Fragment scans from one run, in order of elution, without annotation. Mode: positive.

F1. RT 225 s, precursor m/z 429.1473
VERY STRONG [above 70% of base peak]: 341.1468
STRONG [30-70%]: 358.8456
MEDIUM [10-30%]: 342.0841, 359.9044
WEAK [below 10%]: 343.1442, 357.9039

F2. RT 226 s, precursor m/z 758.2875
VERY STRONG [above 70% of base peak]: 281.1177
STRONG [30-70%]: 298.8732, 429.2131, 503.2089
MEDIUM [10-30%]: 282.1517, 341.1300, 355.2076, 430.1819, 504.1734
WEAK [below 10%]: 221.0710, 265.1096, 267.2004, 283.2669, 284.9888, 299.9964, 339.3937, 342.1163, 356.3005, 358.7774, 415.2051, 416.2712, 431.2599, 445.1179, 505.2299, 519.0231, 739.6483, 740.9279, 741.8830

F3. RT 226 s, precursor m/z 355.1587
VERY STRONG [above 70% of base peak]: 267.0415, 285.0253
MEDIUM [10-30%]: 268.0547, 269.0064, 286.0773
WEAK [below 10%]: 270.0817, 337.2552, 339.1317

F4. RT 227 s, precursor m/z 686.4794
VERY STRONG [above 70% of base peak]: 429.1672
STRONG [30-70%]: 430.1741
MEDIUM [10-30%]: 309.3445, 341.1655, 355.2154, 431.0702, 667.6510, 669.5580
WEAK [below 10%]: 221.1718, 310.3763, 342.0943, 343.0596, 356.2500, 357.1674, 358.8102, 383.4316, 411.4762, 432.1754, 439.4721, 445.1241, 467.5653, 468.5707, 495.4925, 523.5552, 551.6440, 667.0245, 668.5854, 670.5862

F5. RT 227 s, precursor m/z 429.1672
VERY STRONG [above 70% of base peak]: 341.1147
STRONG [30-70%]: 358.7992
MEDIUM [10-30%]: 342.1141, 359.8174
WEAK [below 10%]: 343.1207, 360.9685

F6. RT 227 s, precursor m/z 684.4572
VERY STRONG [above 70% of base peak]: 429.1858
STRONG [30-70%]: 430.2158
MEDIUM [10-30%]: 341.1550, 355.1668, 383.3596, 667.6218
WEAK [below 10%]: 221.1737, 267.1369, 281.1746, 310.3561, 342.1188, 356.2159, 358.8522, 384.4553, 385.3755, 411.4843, 431.2215, 440.4842, 445.2047, 467.5572, 495.5154, 523.5638, 551.6639, 577.6336, 579.6819, 665.5696, 666.8012, 668.7023

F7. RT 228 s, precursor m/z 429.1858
VERY STRONG [above 70% of base peak]: 341.0837
STRONG [30-70%]: 358.8600
MEDIUM [10-30%]: 342.0431
WEAK [below 10%]: 343.1077, 359.9189

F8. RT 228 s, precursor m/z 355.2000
VERY STRONG [above 70% of base peak]: 267.1108, 285.0910
MEDIUM [10-30%]: 268.1381, 269.1080, 286.1545
WEAK [below 10%]: 73.0683, 270.0241, 287.1571, 339.1327, 340.0658

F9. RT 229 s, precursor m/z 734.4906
VERY STRONG [above 70% of base peak]: 717.6027
STRONG [30-70%]: 311.3154
MEDIUM [10-30%]: 187.0878, 227.2580, 312.3594, 718.6649
WEAK [below 10%]: 191.2252, 215.1961, 217.2732, 253.2156, 255.3067, 259.2672, 283.3397, 309.3006, 323.3787, 363.3245, 389.3925, 431.5244, 457.4112, 499.5124, 525.5176, 531.5672, 567.4624, 635.5014, 699.6736, 714.6094, 715.6033, 731.7972

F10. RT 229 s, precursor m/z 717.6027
VERY STRONG [above 70% of base peak]: 187.1667, 227.1955, 312.3276, 531.6434, 699.6324
STRONG [30-70%]: 311.3522, 313.3896, 567.5964, 593.5578, 621.6352, 635.5350
MEDIUM [10-30%]: 159.1057, 173.1192, 255.2627, 281.0984, 283.2953, 297.2807, 323.3760, 363.4281, 471.2491, 511.3923, 525.5705, 553.6122, 581.5167, 607.5649, 661.5378, 697.7959, 715.6945

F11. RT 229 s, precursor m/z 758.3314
VERY STRONG [above 70% of base peak]: 281.1281
STRONG [30-70%]: 298.9627, 429.1315, 503.1526
MEDIUM [10-30%]: 282.0898, 340.9690, 355.1196, 430.1895, 504.1909, 739.6075, 740.8127
WEAK [below 10%]: 221.2721, 265.1722, 267.0668, 283.1365, 299.9228, 342.1025, 356.0426, 359.0079, 415.1427, 416.1239, 431.2962, 505.1323, 519.3365, 738.7473, 741.7649, 755.7392, 756.8267

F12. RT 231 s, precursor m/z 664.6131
VERY STRONG [above 70% of base peak]: 607.5038
STRONG [30-70%]: 608.4488
MEDIUM [10-30%]: 551.3930
WEAK [below 10%]: 495.3462, 552.3849, 553.3738, 609.4698

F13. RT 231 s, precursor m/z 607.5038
VERY STRONG [above 70% of base peak]: 551.4915
STRONG [30-70%]: 552.4553
MEDIUM [10-30%]: 495.3596
WEAK [below 10%]: 496.3747

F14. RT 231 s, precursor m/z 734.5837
VERY STRONG [above 70% of base peak]: 717.6605
STRONG [30-70%]: 311.3262
MEDIUM [10-30%]: 187.1387, 227.1678, 718.6655
WEAK [below 10%]: 177.2030, 215.2218, 217.2561, 253.1904, 267.3269, 271.2540, 283.3501, 309.1819, 310.2014, 321.2748, 363.3416, 431.4122, 457.4770, 499.5314, 525.5717, 531.6447, 567.4196, 593.5920, 635.6196, 699.6386, 714.6107, 715.6373, 731.7596

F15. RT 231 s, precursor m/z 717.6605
VERY STRONG [above 70% of base peak]: 187.1128
STRONG [30-70%]: 227.2777, 312.3106, 313.3842, 531.5993, 567.6763, 607.7764, 699.6265
MEDIUM [10-30%]: 215.2076, 253.2189, 285.3545, 295.3291, 435.5155, 445.4204, 459.4931, 471.5432, 497.5141, 499.3732, 525.2665, 527.7697, 543.6664, 553.5726, 579.5541, 593.6823, 621.5696, 635.6138, 647.5979, 697.9150

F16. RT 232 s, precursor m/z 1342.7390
VERY STRONG [above 70% of base peak]: 663.5283, 1325.6697
MEDIUM [10-30%]: 607.5822, 680.4167
WEAK [below 10%]: 439.3841, 495.5139, 551.4822, 676.9399, 677.8062, 679.7597

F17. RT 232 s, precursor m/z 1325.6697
VERY STRONG [above 70% of base peak]: 663.4911
STRONG [30-70%]: 607.5522
MEDIUM [10-30%]: 495.4437, 551.4099
WEAK [below 10%]: 327.1624, 383.1905, 439.4475

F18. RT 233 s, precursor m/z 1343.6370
VERY STRONG [above 70% of base peak]: 663.5453, 1325.6718
MEDIUM [10-30%]: 607.4225, 680.3558
WEAK [below 10%]: 439.3676, 495.4444, 551.4517, 664.4899, 1326.7391

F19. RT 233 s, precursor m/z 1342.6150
VERY STRONG [above 70% of base peak]: 663.5536, 1325.6086
MEDIUM [10-30%]: 607.5031, 680.3832
WEAK [below 10%]: 495.4532, 551.4455, 677.7764, 679.7460

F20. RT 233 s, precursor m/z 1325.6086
VERY STRONG [above 70% of base peak]: 663.5908
STRONG [30-70%]: 607.3837
MEDIUM [10-30%]: 495.3422, 551.5164
WEAK [below 10%]: 439.3485

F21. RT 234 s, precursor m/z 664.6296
VERY STRONG [above 70% of base peak]: 607.4525
STRONG [30-70%]: 608.4893
MEDIUM [10-30%]: 551.4816, 609.4921
WEAK [below 10%]: 495.3365, 552.4669, 553.5159

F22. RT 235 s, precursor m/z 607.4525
VERY STRONG [above 70% of base peak]: 551.4859
STRONG [30-70%]: 552.4094
MEDIUM [10-30%]: 495.3421
WEAK [below 10%]: 496.3995

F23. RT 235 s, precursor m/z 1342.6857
VERY STRONG [above 70% of base peak]: 663.5259, 1325.5699
MEDIUM [10-30%]: 607.5911, 680.3776
WEAK [below 10%]: 495.3581, 551.4058

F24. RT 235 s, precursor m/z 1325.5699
VERY STRONG [above 70% of base peak]: 663.5748
STRONG [30-70%]: 495.3904, 607.5266
MEDIUM [10-30%]: 551.5630
WEAK [below 10%]: 439.3148

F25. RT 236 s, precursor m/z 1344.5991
VERY STRONG [above 70% of base peak]: 663.4922, 1325.7604
STRONG [30-70%]: 1326.6849
MEDIUM [10-30%]: 607.4178, 664.5099, 680.3376
WEAK [below 10%]: 495.3852, 496.4498, 551.5453, 552.4427, 608.5934, 679.6609, 681.3210

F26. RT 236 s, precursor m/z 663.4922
VERY STRONG [above 70% of base peak]: 607.4087
MEDIUM [10-30%]: 551.4603, 608.4317
WEAK [below 10%]: 552.5070

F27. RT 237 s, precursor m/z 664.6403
VERY STRONG [above 70% of base peak]: 607.5214
STRONG [30-70%]: 608.4753
MEDIUM [10-30%]: 551.4373
WEAK [below 10%]: 495.4068, 552.4364, 553.4625, 609.4520

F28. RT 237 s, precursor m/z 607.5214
VERY STRONG [above 70% of base peak]: 551.4059
STRONG [30-70%]: 552.3906
MEDIUM [10-30%]: 495.4568
WEAK [below 10%]: 496.4273

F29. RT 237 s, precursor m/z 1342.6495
VERY STRONG [above 70% of base peak]: 663.5677, 1325.6854
MEDIUM [10-30%]: 607.5307, 680.2759
WEAK [below 10%]: 495.4937, 551.4005

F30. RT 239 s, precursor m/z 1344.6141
VERY STRONG [above 70% of base peak]: 663.5134, 1325.6190
STRONG [30-70%]: 1326.6702
MEDIUM [10-30%]: 607.5555, 664.5144, 680.4399
WEAK [below 10%]: 439.3281, 495.4191, 496.4974, 551.4114, 552.3947, 608.6012, 681.4866, 1324.9730, 1327.7960

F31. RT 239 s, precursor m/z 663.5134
VERY STRONG [above 70% of base peak]: 607.4594
MEDIUM [10-30%]: 551.4372, 608.4935
WEAK [below 10%]: 495.4541, 552.5020

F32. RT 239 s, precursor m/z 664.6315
VERY STRONG [above 70% of base peak]: 607.3968
STRONG [30-70%]: 608.4378
MEDIUM [10-30%]: 551.4763
WEAK [below 10%]: 552.4762, 553.5678, 609.4871

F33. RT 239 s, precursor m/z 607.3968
VERY STRONG [above 70% of base peak]: 551.4855
STRONG [30-70%]: 552.4268
MEDIUM [10-30%]: 495.3802
WEAK [below 10%]: 496.4560

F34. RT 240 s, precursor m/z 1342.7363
VERY STRONG [above 70% of base peak]: 663.5849, 1325.6520
MEDIUM [10-30%]: 607.5906, 680.3304
WEAK [below 10%]: 439.3795, 495.3286, 551.5367, 679.6691

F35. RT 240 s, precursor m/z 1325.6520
VERY STRONG [above 70% of base peak]: 663.6169
STRONG [30-70%]: 607.3882
MEDIUM [10-30%]: 495.4322, 551.4073
WEAK [below 10%]: 383.3976, 439.2603

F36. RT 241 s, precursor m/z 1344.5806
VERY STRONG [above 70% of base peak]: 663.4949, 1325.7084
STRONG [30-70%]: 1326.6177
MEDIUM [10-30%]: 607.5366, 664.5029, 680.3165
WEAK [below 10%]: 495.3936, 496.4547, 551.4418, 552.4126, 608.6213, 681.4017, 1325.0187

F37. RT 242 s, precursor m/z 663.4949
VERY STRONG [above 70% of base peak]: 607.4544
MEDIUM [10-30%]: 551.3696, 608.5128
WEAK [below 10%]: 552.3871

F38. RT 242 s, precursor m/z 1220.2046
VERY STRONG [above 70% of base peak]: 1184.9763
STRONG [30-70%]: 355.2704, 429.1281, 663.5948
MEDIUM [10-30%]: 281.2151, 503.1033, 664.5566, 680.3619, 1185.8939
WEAK [below 10%]: 298.9309, 341.1775, 371.1211, 430.2188, 445.2708, 504.0303, 551.4418, 553.5771, 554.6310, 555.7200, 556.7314, 557.6718, 576.9723, 607.4427, 963.0320, 1168.9071, 1186.5701, 1200.6838, 1201.8247

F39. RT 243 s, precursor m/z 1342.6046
VERY STRONG [above 70% of base peak]: 663.5317, 1325.6490
MEDIUM [10-30%]: 607.4371, 680.3818
WEAK [below 10%]: 495.4073, 551.4290, 677.6332, 678.7327, 679.6321, 770.0026, 1304.2921, 1306.1198, 1306.8389, 1307.7706, 1322.3199, 1323.5986, 1324.9513, 1339.9220, 1340.9326

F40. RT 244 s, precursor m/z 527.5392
VERY STRONG [above 70% of base peak]: 373.3256
STRONG [30-70%]: 359.3539, 387.3143
MEDIUM [10-30%]: 295.1967, 374.4471, 525.3990
WEAK [below 10%]: 105.1296, 119.1217, 133.1321, 139.0996, 147.0478, 149.1514, 159.1663, 161.1003, 169.0836, 175.2255, 219.2082, 235.2635, 245.0727, 258.9644, 281.2954, 296.0859, 309.3139, 360.4377, 388.3605, 471.4398, 485.5841, 509.6768

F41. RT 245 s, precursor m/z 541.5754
VERY STRONG [above 70% of base peak]: 373.3058, 387.3394
STRONG [30-70%]: 539.5180
MEDIUM [10-30%]: 295.3101, 359.3050, 374.3978, 388.4588, 401.3814
WEAK [below 10%]: 135.0407, 139.0747, 161.1717, 183.0959, 219.1406, 239.1176, 273.2694, 281.2967, 296.3659, 309.3184, 360.4363, 402.4550, 443.4476, 457.7052, 467.3374, 485.4923, 501.5894, 502.6869, 503.7759, 523.6240

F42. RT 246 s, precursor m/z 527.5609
VERY STRONG [above 70% of base peak]: 373.4321
STRONG [30-70%]: 359.3177, 387.3176
MEDIUM [10-30%]: 295.1721, 374.4527, 509.4769, 525.5320
WEAK [below 10%]: 105.1318, 119.1601, 133.1162, 147.1393, 153.1835, 179.1040, 182.9591, 207.0622, 217.1694, 219.1752, 245.1062, 281.2273, 309.2332, 360.3835, 388.4239, 457.5442, 471.4279, 473.4749, 485.5705, 507.6725, 508.8522

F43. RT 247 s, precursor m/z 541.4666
VERY STRONG [above 70% of base peak]: 373.2990, 387.3554
STRONG [30-70%]: 359.3066, 539.5931
MEDIUM [10-30%]: 295.3032, 309.3581, 374.3867, 388.4512, 401.4862, 402.4452
WEAK [below 10%]: 119.1043, 138.9955, 219.2046, 231.2856, 281.2077, 360.3515, 429.4866, 455.4512, 467.1956, 471.4754, 485.2853, 499.2632, 501.4698, 502.6615, 503.6662, 505.6123, 521.4807, 523.4030

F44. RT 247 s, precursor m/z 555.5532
VERY STRONG [above 70% of base peak]: 387.3205, 537.6406
STRONG [30-70%]: 373.3745, 401.4029, 553.4940
MEDIUM [10-30%]: 295.3357, 309.3744, 374.4294, 388.4492, 499.5926, 501.5565, 517.4792, 535.5284, 536.6183
WEAK [below 10%]: 135.0921, 149.1311, 219.1367, 245.0068, 323.3591, 324.3883, 402.3232, 415.3264, 471.4868, 481.4009, 500.6058, 513.4304, 518.4963, 519.5710

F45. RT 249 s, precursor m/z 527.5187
VERY STRONG [above 70% of base peak]: 373.3361
STRONG [30-70%]: 359.2949, 387.2808, 525.4747
MEDIUM [10-30%]: 295.2841, 374.4016, 509.4550
WEAK [below 10%]: 135.1187, 147.1361, 153.0601, 155.0056, 169.1708, 175.1232, 189.0101, 219.1522, 221.2532, 245.1508, 259.2237, 277.3309, 281.2610, 309.2465, 360.4406, 388.4549, 413.3526, 471.5577, 472.3638, 491.5778, 507.6707

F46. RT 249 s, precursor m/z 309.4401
VERY STRONG [above 70% of base peak]: 250.7188, 293.2248
STRONG [30-70%]: 157.0618, 245.1109, 291.2588

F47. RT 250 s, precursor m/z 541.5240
VERY STRONG [above 70% of base peak]: 373.2880, 387.2771
STRONG [30-70%]: 359.4274, 539.4847
MEDIUM [10-30%]: 295.3070, 309.3481, 374.3955, 388.3842, 401.3839, 501.7173, 523.6537
WEAK [below 10%]: 175.1759, 245.2346, 259.1724, 281.2053, 282.2487, 285.2621, 291.2287, 323.3689, 360.2792, 402.4530, 429.4714, 467.2893, 471.4339, 485.5678, 503.6942, 521.4313, 522.9034

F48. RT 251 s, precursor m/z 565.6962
VERY STRONG [above 70% of base peak]: 327.3481, 547.5259
STRONG [30-70%]: 548.5577
MEDIUM [10-30%]: 328.3556, 546.4196
WEAK [below 10%]: 149.1873, 171.1555, 199.2063, 259.1779, 263.3259, 307.3740, 355.2543, 357.3084, 393.4495, 475.2059, 509.6915, 529.6446, 530.7041, 531.6733, 545.5963, 549.5207, 563.5236

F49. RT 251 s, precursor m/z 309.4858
VERY STRONG [above 70% of base peak]: 264.2570, 289.2560
STRONG [30-70%]: 121.0843, 146.0799

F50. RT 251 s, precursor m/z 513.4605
VERY STRONG [above 70% of base peak]: 359.2540, 373.2875
STRONG [30-70%]: 511.4927
MEDIUM [10-30%]: 281.2938, 295.2056, 360.2425, 374.3295, 439.2246
WEAK [below 10%]: 135.1151, 147.0770, 153.0724, 169.0699, 182.9561, 193.2130, 199.1923, 218.9383, 245.2168, 259.1057, 273.3271, 282.3035, 345.3279, 443.4479, 457.4995, 473.5286, 474.6885, 478.9264, 493.5672, 495.5612

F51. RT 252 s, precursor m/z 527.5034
VERY STRONG [above 70% of base peak]: 373.3678
STRONG [30-70%]: 359.3078, 387.3228, 509.4316, 525.4230
MEDIUM [10-30%]: 295.2249, 374.4323
WEAK [below 10%]: 153.0764, 169.0334, 179.1918, 219.2110, 245.0807, 259.1717, 263.3188, 273.2689, 281.1520, 283.3196, 309.0830, 360.2172, 371.3757, 388.4343, 443.4417, 455.4837, 457.5148, 471.5000, 489.6617, 491.6797, 507.5733

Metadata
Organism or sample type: Natrarchaeobius haloalkaliphilus
Mass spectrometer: LTQ XL
Preparation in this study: Freeze-dried biomass extracted by modified Bligh-Dyer, redissolved in hexane:isopropanol:water, analysed by normal-phase HPLC-ion trap MS (LTQ XL).
Run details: setting: hypersaline lake isolate; material: archaeal biomass lipid extract
Dataset: Lipidome of archaea From Hypersaline Lakes2
